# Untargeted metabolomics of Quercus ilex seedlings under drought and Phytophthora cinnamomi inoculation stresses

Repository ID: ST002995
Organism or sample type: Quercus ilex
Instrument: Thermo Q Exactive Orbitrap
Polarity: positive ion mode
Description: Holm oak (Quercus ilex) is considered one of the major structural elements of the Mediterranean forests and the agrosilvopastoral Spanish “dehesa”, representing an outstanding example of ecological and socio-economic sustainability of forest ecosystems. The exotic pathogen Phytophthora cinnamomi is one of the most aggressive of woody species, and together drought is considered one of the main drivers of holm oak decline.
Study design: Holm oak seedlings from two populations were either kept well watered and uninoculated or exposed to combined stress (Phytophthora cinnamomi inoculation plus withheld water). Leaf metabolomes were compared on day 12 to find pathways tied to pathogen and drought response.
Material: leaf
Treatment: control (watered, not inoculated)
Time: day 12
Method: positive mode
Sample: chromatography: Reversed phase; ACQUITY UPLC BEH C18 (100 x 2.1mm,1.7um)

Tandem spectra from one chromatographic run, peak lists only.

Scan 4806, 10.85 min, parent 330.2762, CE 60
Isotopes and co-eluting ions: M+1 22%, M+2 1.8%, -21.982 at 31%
{"ions": [[58.065, 236], [84.960, 587], [97.899, 211], [163.174, 226], [192.889, 781], [208.960, 280], [210.899, 999], [212.102, 292], [228.910, 739], [256.905, 840], [263.150, 257], [274.916, 517]]}

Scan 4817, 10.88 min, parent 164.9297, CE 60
{"ions": [[55.934, 34], [56.942, 304], [58.998, 12], [62.982, 63], [68.982, 481], [70.998, 23], [72.937, 127], [73.013, 27], [74.953, 49], [86.953, 24], [86.993, 999], [88.968, 39], [89.008, 11], [90.948, 108], [91.024, 56], [96.988, 14], [101.008, 145], [102.948, 25], [104.908, 11], [104.963, 250], [105.003, 788], [109.035, 19], [118.942, 75], [118.979, 13], [119.019, 836], [122.974, 74], [123.014, 92], [132.903, 11], [132.958, 23], [133.034, 77], [136.953, 44], [137.029, 222], [150.969, 36], [151.045, 20], [164.930, 56]]}

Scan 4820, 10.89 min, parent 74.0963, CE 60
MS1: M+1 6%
{"ions": [[56.058, 9], [74.096, 999]]}

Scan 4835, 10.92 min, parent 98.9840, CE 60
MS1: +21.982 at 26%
{"ions": [[62.963, 5], [80.973, 20], [98.984, 999]]}

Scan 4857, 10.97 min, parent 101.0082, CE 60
{"ions": [[59.049, 999], [69.070, 223]]}

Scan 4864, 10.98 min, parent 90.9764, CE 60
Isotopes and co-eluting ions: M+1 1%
{"ions": [[59.049, 707], [62.982, 999], [79.939, 317]]}

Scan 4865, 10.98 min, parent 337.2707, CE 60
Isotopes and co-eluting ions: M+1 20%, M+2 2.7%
{"ions": [[56.965, 86], [60.081, 918], [84.960, 132], [327.221, 134], [337.272, 999]]}

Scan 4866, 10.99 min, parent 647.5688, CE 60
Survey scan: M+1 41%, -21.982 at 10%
{"ions": [[71.948, 30], [71.953, 34], [72.060, 9], [72.064, 9], [161.890, 15], [647.569, 999]]}

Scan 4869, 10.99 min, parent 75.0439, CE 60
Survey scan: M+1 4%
{"ions": [[75.044, 999], [75.100, 174]]}

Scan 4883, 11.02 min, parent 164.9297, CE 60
{"ions": [[55.934, 30], [56.942, 259], [62.982, 56], [68.982, 471], [70.998, 24], [72.937, 99], [73.013, 30], [74.953, 43], [86.953, 24], [86.993, 999], [88.968, 37], [89.008, 12], [90.948, 82], [91.024, 53], [96.988, 15], [101.008, 137], [102.948, 17], [104.963, 215], [105.003, 728], [109.035, 15], [118.943, 68], [118.979, 12], [119.019, 770], [122.974, 52], [123.014, 76], [132.958, 20], [133.034, 63], [136.953, 36], [137.029, 199], [150.969, 28], [151.045, 17], [164.930, 51]]}

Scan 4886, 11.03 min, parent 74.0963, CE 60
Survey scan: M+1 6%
{"ions": [[56.058, 9], [74.096, 999]]}

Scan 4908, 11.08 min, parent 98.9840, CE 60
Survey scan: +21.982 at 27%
{"ions": [[62.963, 6], [80.973, 21], [98.984, 999]]}

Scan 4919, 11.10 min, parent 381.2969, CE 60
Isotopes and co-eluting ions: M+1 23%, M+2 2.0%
{"ions": [[62.888, 160], [153.858, 210], [180.882, 223], [381.299, 999]]}

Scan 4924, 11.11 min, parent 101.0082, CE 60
{"ions": [[59.049, 999], [69.070, 202]]}

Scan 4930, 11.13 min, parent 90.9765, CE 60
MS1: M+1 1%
{"ions": [[58.961, 378], [59.049, 999], [62.982, 664], [73.094, 389], [74.919, 348]]}

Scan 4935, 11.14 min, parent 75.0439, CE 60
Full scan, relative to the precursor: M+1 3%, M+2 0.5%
{"ions": [[75.044, 999], [75.069, 5], [75.100, 205]]}

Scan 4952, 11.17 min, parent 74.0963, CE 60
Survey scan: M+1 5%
{"ions": [[56.058, 7], [74.096, 999]]}

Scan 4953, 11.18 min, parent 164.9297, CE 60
{"ions": [[55.934, 24], [56.942, 245], [58.998, 11], [62.982, 52], [68.982, 495], [70.998, 22], [72.937, 88], [73.013, 27], [74.953, 38], [86.953, 16], [86.993, 999], [88.968, 36], [89.008, 12], [90.948, 72], [91.024, 55], [96.988, 16], [101.008, 165], [102.948, 16], [104.963, 195], [105.003, 679], [109.035, 18], [118.942, 60], [119.019, 872], [122.974, 47], [123.014, 63], [132.958, 20], [133.035, 68], [136.953, 32], [137.029, 213], [150.969, 21], [151.045, 19], [164.930, 55]]}

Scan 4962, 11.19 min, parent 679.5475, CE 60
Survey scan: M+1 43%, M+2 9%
{"ions": [[69.070, 13], [71.928, 13], [86.018, 13], [90.977, 36], [101.860, 13], [104.016, 14], [121.143, 13], [150.142, 20], [165.891, 15], [181.028, 15], [212.171, 15], [323.256, 82], [379.284, 71], [679.548, 999]]}

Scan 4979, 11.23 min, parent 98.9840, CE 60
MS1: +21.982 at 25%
{"ions": [[62.963, 6], [80.974, 19], [98.984, 999]]}

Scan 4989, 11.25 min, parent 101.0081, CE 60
{"ions": [[59.049, 999], [69.070, 212]]}

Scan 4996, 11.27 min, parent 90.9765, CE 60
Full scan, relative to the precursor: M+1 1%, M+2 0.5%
{"ions": [[53.936, 314], [58.961, 462], [59.049, 873], [62.982, 999]]}

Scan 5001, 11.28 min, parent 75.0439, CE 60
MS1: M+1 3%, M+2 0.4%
{"ions": [[74.988, 7], [75.044, 999], [75.100, 242]]}

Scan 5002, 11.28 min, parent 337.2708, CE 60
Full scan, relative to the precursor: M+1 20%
{"ions": [[60.081, 956], [75.995, 101], [84.960, 104], [262.037, 125], [337.271, 999]]}

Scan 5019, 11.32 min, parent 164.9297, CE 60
{"ions": [[55.934, 24], [56.942, 229], [62.982, 55], [68.982, 530], [70.998, 25], [72.937, 84], [73.013, 31], [74.953, 39], [86.953, 17], [86.993, 999], [88.968, 35], [89.008, 12], [90.948, 68], [91.024, 56], [96.988, 18], [101.008, 169], [102.948, 16], [104.963, 162], [105.003, 667], [109.034, 13], [118.942, 51], [118.979, 10], [119.019, 802], [122.974, 39], [123.014, 60], [132.958, 16], [133.034, 63], [136.953, 32], [137.029, 188], [150.969, 19], [151.045, 18], [164.930, 46]]}

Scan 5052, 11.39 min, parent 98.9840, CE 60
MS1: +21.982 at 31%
{"ions": [[62.963, 6], [80.974, 19], [98.984, 999]]}

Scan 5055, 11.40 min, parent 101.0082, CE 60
{"ions": [[59.049, 999], [69.070, 208]]}

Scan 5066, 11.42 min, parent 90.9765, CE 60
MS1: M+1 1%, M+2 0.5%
{"ions": [[52.813, 373], [54.724, 386], [55.627, 394], [62.982, 999], [73.309, 428], [76.261, 522], [87.502, 515]]}

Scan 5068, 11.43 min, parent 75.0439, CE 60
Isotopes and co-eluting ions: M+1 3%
{"ions": [[74.988, 6], [75.044, 999], [75.100, 278]]}

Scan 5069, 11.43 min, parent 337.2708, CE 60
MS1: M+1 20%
{"ions": [[60.081, 999], [84.960, 116], [110.081, 95], [201.111, 122], [294.775, 111], [337.271, 699]]}

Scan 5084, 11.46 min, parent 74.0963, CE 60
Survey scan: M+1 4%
{"ions": [[74.060, 15], [74.068, 13], [74.096, 999]]}

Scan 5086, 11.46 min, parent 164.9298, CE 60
{"ions": [[55.934, 19], [56.942, 175], [58.998, 10], [62.982, 60], [68.982, 522], [70.998, 21], [72.937, 62], [73.013, 32], [74.953, 27], [86.953, 15], [86.993, 999], [88.968, 29], [90.948, 53], [91.024, 57], [96.988, 14], [101.008, 165], [102.948, 16], [104.963, 145], [105.003, 631], [109.034, 12], [118.942, 44], [119.019, 848], [122.974, 34], [123.014, 64], [132.958, 16], [133.034, 68], [136.953, 24], [137.029, 185], [150.968, 18], [151.045, 12], [164.930, 57]]}

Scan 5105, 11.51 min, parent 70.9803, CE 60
{"ions": [[51.822, 155], [55.029, 185], [56.963, 201], [56.965, 999], [62.355, 128], [70.980, 718]]}

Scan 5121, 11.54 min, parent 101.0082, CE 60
{"ions": [[59.049, 999], [69.070, 207]]}

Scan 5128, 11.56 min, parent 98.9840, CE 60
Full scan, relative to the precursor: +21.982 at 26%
{"ions": [[62.963, 9], [80.973, 21], [98.984, 999]]}

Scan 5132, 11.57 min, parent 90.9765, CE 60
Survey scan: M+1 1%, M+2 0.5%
{"ions": [[59.049, 367], [62.982, 999]]}

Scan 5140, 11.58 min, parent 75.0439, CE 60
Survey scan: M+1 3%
{"ions": [[74.988, 6], [75.044, 999], [75.100, 264]]}

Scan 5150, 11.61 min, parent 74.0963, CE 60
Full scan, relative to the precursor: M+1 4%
{"ions": [[74.060, 16], [74.068, 14], [74.096, 999]]}

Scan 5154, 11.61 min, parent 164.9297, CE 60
{"ions": [[55.934, 15], [56.942, 144], [62.982, 56], [68.982, 542], [70.998, 23], [72.937, 50], [73.013, 32], [74.953, 25], [86.953, 11], [86.993, 999], [88.968, 22], [90.947, 36], [91.024, 52], [96.988, 18], [101.008, 150], [102.948, 11], [104.963, 112], [105.003, 586], [109.034, 11], [118.943, 37], [119.019, 782], [122.974, 24], [123.014, 52], [133.034, 65], [136.953, 17], [137.029, 160], [150.969, 12], [151.045, 15], [164.930, 58]]}

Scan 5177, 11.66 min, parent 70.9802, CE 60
{"ions": [[50.615, 113], [56.965, 999], [70.980, 651]]}
